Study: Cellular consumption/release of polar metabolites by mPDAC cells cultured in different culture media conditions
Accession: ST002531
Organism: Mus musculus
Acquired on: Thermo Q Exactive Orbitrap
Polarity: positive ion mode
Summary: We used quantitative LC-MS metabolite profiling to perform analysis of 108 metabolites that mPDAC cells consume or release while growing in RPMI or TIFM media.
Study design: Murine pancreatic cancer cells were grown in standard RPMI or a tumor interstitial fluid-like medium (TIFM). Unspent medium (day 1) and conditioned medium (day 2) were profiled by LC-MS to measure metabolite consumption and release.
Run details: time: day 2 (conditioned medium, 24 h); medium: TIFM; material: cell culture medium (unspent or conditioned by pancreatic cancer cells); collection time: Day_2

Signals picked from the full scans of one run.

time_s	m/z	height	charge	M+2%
123	658.544	4.0e6	1	9
123	331.285	2.6e6	-	-
123	404.221	1.6e6	-	-
123	362.291	1.4e6	1	-
124	348.312	5.5e6	-	-
124	292.285	1.2e6	1	-
124	657.547	1.0e6	-	-
126	404.208	4.6e6	1	-
126	387.181	1.6e6	1	-
126	323.176	1.1e6	1	-
127	452.286	2.2e6	1	-
128	288.254	2.2e6	-	-
128	524.373	2.1e6	-	-
128	544.413	1.0e6	-	-
131	496.341	3.4e6	1	4
133	522.357	1.7e6	1	-
133	228.196	1.6e6	1	-
133	274.085	1.1e6	-	-
143	244.192	5.4e6	1	-
143	226.181	2.7e6	1	-
143	344.229	1.7e6	1	-
146	270.192	1.4e6	1	-
148	300.202	3.2e6	1	12
149	192.160	7.3e7	1	-
149	174.149	2.9e6	1	-
149	316.176	9.5e5	1	-
150	256.176	6.5e6	1	2
150	239.150	4.7e6	1	-
150	299.150	1.4e6	1	-
150	256.166	1.1e6	1	8
152	239.140	4.7e6	1	-
153	195.123	3.7e6	1	-
153	212.150	1.9e6	1	5
153	353.267	1.6e6	1	-
153	105.043	1.0e6	1	-
155	88.076	1.1e6	-	-
156	212.096	1.3e7	1	4
158	190.108	2.4e6	1	-
158	202.181	1.9e6	1	-
158	336.361	1.3e6	-	-
161	242.285	1.9e6	1	-
165	198.053	7.9e6	1	1
165	104.071	7.3e6	1	-
165	222.053	6.7e6	1	1
165	181.027	4.9e6	1	1
167	104.071	6.8e6	1	1
174	309.135	6.7e6	-	-
174	104.071	6.3e6	-	-
190	129.076	7.1e6	-	-
208	202.181	6.8e6	1	-
210	309.135	2.7e7	-	-
210	239.140	5.0e6	1	-
210	124.087	3.9e6	-	-
210	308.131	2.1e6	-	-
210	208.064	2.0e6	-	-
210	256.166	1.5e6	1	-
210	190.128	1.4e6	-	-
210	208.155	1.4e6	-	-
210	188.121	1.0e6	1	-
210	311.130	1.0e6	-	-
211	123.056	6.5e8	1	-
211	129.076	2.1e8	-	-
211	163.118	1.2e7	1	-
211	128.072	7.3e6	-	-
211	131.091	5.4e6	-	-
211	164.082	5.3e6	1	-
211	124.053	3.8e6	1	-
211	149.102	2.3e6	-	-
211	83.061	1.8e6	-	-
211	170.102	1.6e6	-	-
211	130.073	1.2e6	-	-
211	113.071	1.0e6	-	-
212	171.150	4.4e6	1	-
213	123.061	3.2e6	-	-
213	123.062	1.0e6	-	-
213	167.093	9.9e5	-	-
216	196.071	2.4e6	-	-
216	190.050	1.0e6	-	-
218	144.983	1.2e7	1	43
219	104.071	5.6e6	-	-
219	250.094	1.3e6	1	-
220	175.109	1.3e6	-	-
229	104.071	6.2e6	-	-
234	176.038	1.0e6	1	-
236	104.071	5.9e6	-	-
246	150.113	3.0e6	1	-
246	170.082	2.4e6	1	-
249	139.051	1.1e6	1	-
256	104.071	6.8e6	-	-
260	104.071	7.8e6	1	-
262	234.078	1.6e6	1	4
264	104.071	7.7e6	1	1
271	283.124	2.0e7	1	1
271	146.064	1.1e6	-	-
273	282.120	1.5e6	-	-
274	104.071	6.6e6	-	-
281	115.087	9.7e5	-	-
287	325.129	2.0e6	-	-
287	115.087	1.9e6	1	-
291	120.104	1.3e6	-	-
